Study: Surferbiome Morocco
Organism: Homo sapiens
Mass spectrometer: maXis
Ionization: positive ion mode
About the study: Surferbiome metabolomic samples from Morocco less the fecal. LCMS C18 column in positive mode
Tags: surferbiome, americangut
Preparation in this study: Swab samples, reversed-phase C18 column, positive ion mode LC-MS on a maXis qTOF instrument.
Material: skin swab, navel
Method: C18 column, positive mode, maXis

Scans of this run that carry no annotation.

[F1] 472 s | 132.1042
mz	Int.
86.0995	100
89.9646	13
109.0227	6
110.9113	11
111.0218	14
116.9750	9
117.9660	11
132.1059	83

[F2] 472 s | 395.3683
mz	Int.
81.0705	21
97.1033	14
99.1195	20
133.1035	29
147.1215	18
151.1526	13
157.0997	23
159.1201	18
179.1932	15
191.1667	14
196.1263	15
213.1846	14
215.1861	13
239.1765	23
241.1954	18
275.2750	17
283.2425	16
331.3314	13
377.3316	22
393.2070	16
393.3425	14
395.3664	100

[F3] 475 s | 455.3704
mz	Int.
83.0894	8
86.1041	8
95.0891	20
97.1045	14
99.1192	10
125.0995	16
141.0603	8
155.1099	8
168.9479	9
199.1375	11
215.1104	8
233.1607	9
262.1638	8
281.2068	9
299.2681	11
413.3780	10
437.3448	19
438.3401	9
452.3773	9
453.3322	16
453.3762	15
455.3701	100

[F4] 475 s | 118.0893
mz	Int.
90.0042	14
113.0273	7
118.0887	100

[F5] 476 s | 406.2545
mz	Int.
93.0718	7
101.9215	7
109.1016	7
112.1225	9
119.0919	7
121.1042	7
141.1618	8
153.0931	7
159.1232	7
165.1021	9
170.1177	7
173.1385	9
180.0831	7
196.1138	16
223.0392	8
231.2142	7
265.1785	8
267.2054	7
278.2015	7
293.1919	8
365.1365	7
406.2550	100

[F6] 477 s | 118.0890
mz	Int.
100.0816	15
105.2188	15
118.0894	100

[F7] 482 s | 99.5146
mz	Int.
88.0032	62
99.5156	100

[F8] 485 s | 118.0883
mz	Int.
99.0127	22
105.4453	20
108.5853	5
118.0910	100

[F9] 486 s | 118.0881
mz	Int.
82.5538	25
83.9831	5
115.7848	17
118.0894	100

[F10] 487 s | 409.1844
mz	Int.
89.0637	5
93.0717	6
109.1018	5
116.0542	27
128.1469	5
133.1062	5
145.1095	7
159.1178	5
172.1180	100
173.1198	14
174.1133	7
177.1687	5
187.1479	5
204.0885	29
205.0923	7
221.2023	6
239.1826	5
256.1923	5
277.2275	5
319.2571	5
393.3584	7
407.3712	6

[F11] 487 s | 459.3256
mz	Int.
93.0698	6
95.0865	8
101.0424	5
106.9632	6
111.1186	8
121.1065	6
135.1204	6
145.1023	8
173.1332	6
265.1687	6
287.1680	6
297.2185	9
325.3236	6
413.3417	9
414.3496	5
442.2833	5
442.3878	5
443.3471	7
445.3728	8
457.3095	13
457.3537	12
459.3260	100

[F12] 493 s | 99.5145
mz	Int.
75.0169	18
97.0075	100

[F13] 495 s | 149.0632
mz	Int.
105.0357	36
106.0403	12
116.9752	9
130.9526	3
149.0616	100

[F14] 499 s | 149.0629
mz	Int.
97.0583	13
98.9633	8
105.0339	26
105.0579	5
149.0619	100

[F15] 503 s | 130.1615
mz	Int.
86.1004	6
95.9044	5
111.0265	6
112.0404	3
112.9998	3
116.9750	4
118.9678	3
130.1613	100

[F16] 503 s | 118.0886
mz	Int.
117.0675	18
117.9629	15
118.0880	100
118.1580	4

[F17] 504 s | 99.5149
mz	Int.
90.5085	22
99.5132	100

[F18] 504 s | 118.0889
mz	Int.
117.9425	41
118.0890	100
118.1282	26

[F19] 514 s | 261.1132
mz	Int.
111.1334	13
144.9899	12
209.1811	16
225.1579	9
242.1060	10
258.7633	3
259.3072	9
261.1146	100

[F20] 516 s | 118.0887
mz	Int.
117.1042	14
117.9640	17
118.0903	100
118.1246	10

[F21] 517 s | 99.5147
mz	Int.
99.5151	100

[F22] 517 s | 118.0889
mz	Int.
84.2568	3
107.5192	20
118.0888	100

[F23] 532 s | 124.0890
mz	Int.
83.0658	6
91.8846	6
117.8991	8
124.0903	100

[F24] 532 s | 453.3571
mz	Int.
91.1168	4
101.0649	3
116.0720	3
163.0753	3
173.1620	3
175.1214	4
181.1062	4
196.1402	6
217.2145	3
249.1087	4
277.0422	3
309.6835	3
315.1892	4
347.2726	3
430.1318	4
433.3535	3
435.3775	3
436.3820	3
437.3392	3
451.1709	3
451.2620	5
453.3573	100

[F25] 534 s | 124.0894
mz	Int.
82.0274	6
95.0634	8
103.0828	8
105.0701	6
107.0620	6
111.1418	10
115.9647	5
124.0896	100

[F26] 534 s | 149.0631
mz	Int.
91.0578	13
105.0370	36
106.0423	9
116.9751	14
149.0628	100

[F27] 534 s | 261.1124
mz	Int.
105.0746	98
139.1100	95
151.1479	56
168.0835	98
193.9915	100
205.8595	40
206.1306	83
217.1445	27
231.0300	32
236.9103	44

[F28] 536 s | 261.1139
mz	Int.
167.1084	10
183.0942	7
189.1250	9
208.1075	8
219.7948	7
227.1671	7
227.7997	8
233.0074	5
234.0828	12
244.1116	9
259.1123	3
261.1126	100

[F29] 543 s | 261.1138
mz	Int.
121.1021	10
155.1055	12
160.1189	13
184.1040	12
184.8843	7
204.1035	9
209.1179	11
209.1524	9
225.1132	9
225.1520	14
239.9212	7
243.1681	9
261.1144	100

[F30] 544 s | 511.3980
mz	Int.
89.0618	11
98.0635	15
121.1086	10
133.0901	12
142.9395	15
157.1217	10
170.1202	11
172.1251	19
177.1104	11
196.8786	10
203.1828	10
211.1347	11
221.1461	10
287.2926	10
312.1335	12
327.2050	11
337.1057	11
341.3343	10
452.3885	18
470.3302	11
509.4203	16
511.3984	100
